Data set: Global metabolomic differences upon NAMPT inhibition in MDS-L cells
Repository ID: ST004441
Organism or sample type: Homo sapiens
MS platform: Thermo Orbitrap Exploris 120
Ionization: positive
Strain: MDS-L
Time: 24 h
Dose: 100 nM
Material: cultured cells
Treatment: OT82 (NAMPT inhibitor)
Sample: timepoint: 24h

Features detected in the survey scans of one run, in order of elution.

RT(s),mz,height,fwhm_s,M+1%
8,191.001,2.9e4,4,-
8,72.937,2.8e4,3,-
8,101.023,2.6e4,2,-
8,354.932,2.6e4,10,-
8,161.970,1.5e5,28,-
8,112.520,9.3e4,2,-
8,172.153,2.7e4,12,-
8,115.964,3.3e5,5,-
8,143.959,1.4e5,29,-
9,133.975,8.2e4,30,-
9,96.045,3.3e4,29,-
9,97.029,2.9e4,3,-
9,68.993,2.7e5,2,-
10,87.505,2.7e4,5,-
10,120.029,3.9e4,3,-
11,91.508,3.3e4,9,-
11,181.996,4.4e4,2,-
11,97.029,3.4e4,26,-
11,159.065,3.2e4,23,-
11,68.993,2.0e5,1,-
11,417.212,2.5e4,6,-
12,113.030,2.9e4,4,-
12,156.991,1.7e5,27,-
13,98.016,4.4e4,5,-
13,112.520,8.1e4,5,-
13,157.086,2.8e4,14,-
13,84.960,2.6e4,23,-
13,197.992,2.9e4,24,-
13,91.524,2.6e4,4,-
14,149.045,2.8e4,29,-
14,90.009,2.6e5,21,-
14,133.068,2.9e4,30,-
15,259.402,6.0e4,15,-
15,96.553,3.0e4,4,-
15,299.889,2.9e4,14,-
15,291.378,3.9e4,6,-
15,77.500,3.6e4,2,-
16,270.910,3.6e4,8,-
16,161.096,2.9e4,32,-
16,266.884,1.1e5,12,-
16,280.900,2.8e4,3,-
16,112.520,6.2e4,2,-
16,278.897,3.2e4,18,-
16,172.996,3.0e4,2,-
16,301.888,3.0e4,15,-
17,114.972,3.1e5,26,-
17,303.884,1.9e5,23,-
17,187.960,4.8e4,21,-
17,284.911,4.0e4,14,-
17,148.958,3.0e4,11,-
17,254.378,3.0e4,9,-
17,70.514,2.6e4,3,-
17,292.376,1.6e5,10,-
17,255.376,1.1e5,13,-
17,273.891,6.4e4,10,-
17,261.891,3.8e4,9,-
17,283.370,3.3e4,8,-
17,246.370,2.8e4,6,-
17,100.033,2.8e4,17,-
17,204.967,1.3e5,24,-
17,252.886,3.8e4,11,-
17,120.027,7.3e4,4,-
17,107.020,5.8e4,14,-
17,177.477,2.9e4,13,-
18,112.520,7.1e4,4,-
18,146.982,3.3e4,17,-
18,140.070,3.1e4,29,-
18,285.909,2.8e4,7,-
18,149.956,1.9e5,15,-
18,236.939,1.9e5,26,-
18,184.961,7.2e4,26,-
18,208.944,4.9e4,24,-
18,207.985,4.8e4,29,-
18,175.977,3.9e4,25,-
19,159.962,8.3e4,26,-
19,101.011,8.1e4,4,-
19,186.993,8.0e4,26,-
19,169.998,4.3e4,26,-
19,264.381,3.5e4,14,-
19,112.039,3.4e4,27,-
19,91.025,2.6e4,15,-
19,258.886,3.8e4,24,-
19,79.520,2.9e4,10,-
19,77.500,2.7e4,2,-
19,156.966,2.1e5,17,-
19,86.060,2.6e4,21,-
20,159.965,1.1e5,27,-
20,177.477,2.9e4,5,-
20,113.023,2.7e4,18,-
20,120.029,4.7e4,3,-
20,265.886,2.9e4,11,-
20,238.431,2.7e4,24,-
20,189.008,2.7e4,25,-
20,113.030,2.6e4,12,-
20,170.096,2.1e5,29,-
20,101.060,5.0e4,15,-
21,227.983,4.8e4,23,-
21,135.945,3.2e4,25,-
21,177.974,2.9e4,22,-
21,128.951,3.8e4,26,-
22,101.012,9.8e4,2,-
22,231.916,3.1e4,16,-
22,172.996,2.8e4,4,-
22,88.084,2.6e4,19,-
22,190.988,2.7e4,30,-
22,201.008,2.7e4,25,-
22,217.003,5.2e4,24,-
22,110.009,2.8e4,12,-
22,117.935,4.1e4,14,-
23,175.942,3.4e4,4,-
23,173.081,3.0e4,6,-
23,172.153,3.0e4,20,-
23,141.091,2.7e4,31,-
23,112.520,7.9e4,4,-
23,97.534,3.3e4,25,-
24,254.949,9.2e4,26,-
24,152.071,3.3e4,32,-
25,243.922,2.5e4,24,-
26,111.044,3.1e4,4,-
26,138.055,2.9e4,29,-
26,101.012,9.4e4,5,-
26,508.828,3.2e4,28,-
26,143.070,3.1e4,25,-
26,253.216,2.6e4,29,-
27,331.885,3.2e4,21,-
27,112.021,4.7e4,3,-
27,118.086,3.2e5,28,5
27,481.818,2.7e4,23,-
27,91.508,3.1e4,16,-
28,114.066,2.9e4,31,-
29,112.520,6.7e4,3,-
29,91.009,3.7e4,12,-
29,130.159,2.5e5,9,-
29,142.050,2.7e4,11,-
31,88.023,1.3e5,19,-
32,112.520,6.1e4,2,-
32,101.011,8.2e4,4,-
32,231.916,2.8e4,5,-
32,485.812,9.5e4,29,-
32,128.971,3.2e4,24,-
32,142.086,2.6e4,20,-
33,93.034,3.3e4,26,-
33,200.766,2.2e5,4,25
33,199.434,4.5e4,2,-
33,177.975,3.0e4,14,-
33,146.982,2.9e4,5,-
34,101.012,9.3e4,4,-
34,300.645,5.6e4,4,-
34,308.134,3.9e4,3,-
34,94.545,6.9e4,1,-
34,111.044,3.2e4,10,-
34,307.653,3.3e5,3,24
34,74.033,9.2e4,2,-
34,176.092,7.1e4,4,-
34,291.640,6.9e4,3,-
34,112.021,4.3e4,2,-
34,194.762,2.7e4,3,-
34,96.553,2.7e5,2,-
34,94.546,2.7e5,2,-
34,74.531,2.2e5,2,-
34,141.051,6.2e4,2,-
34,255.939,4.3e4,2,-
34,103.055,3.4e4,2,-
34,204.089,2.6e4,1,-
35,83.039,4.9e5,2,-
35,102.553,4.3e5,2,-
35,123.040,3.1e5,2,13
35,95.044,2.7e5,2,-
35,110.009,2.5e5,2,13
35,343.145,2.0e5,2,27
35,74.032,1.9e5,2,-
35,91.543,1.5e5,2,-
35,152.036,1.5e5,2,-
35,467.801,8.6e4,29,23
35,72.028,8.2e4,2,-
35,110.522,8.0e4,2,-
35,84.038,7.5e4,2,-
35,71.529,7.3e4,2,-
35,169.046,6.2e4,2,-
35,146.030,5.9e4,2,-
35,82.014,5.7e4,2,-
35,82.039,5.0e4,2,-
35,272.942,4.7e4,2,-
35,227.944,4.3e4,2,-
35,118.035,3.5e4,2,-
35,168.051,2.7e4,2,-
35,100.025,1.8e5,2,-
35,89.545,8.2e4,2,-
35,250.961,6.9e4,2,-
35,244.947,4.9e4,2,-
35,71.531,4.1e4,1,-
35,95.546,2.9e4,2,-
35,97.053,2.8e4,2,-
35,229.764,2.8e4,2,-
35,65.575,2.6e4,2,-
35,94.547,1.5e5,2,-
35,101.012,7.1e4,1,-
35,97.552,3.9e4,2,-
35,242.000,3.4e4,2,-
35,79.021,3.2e4,2,-
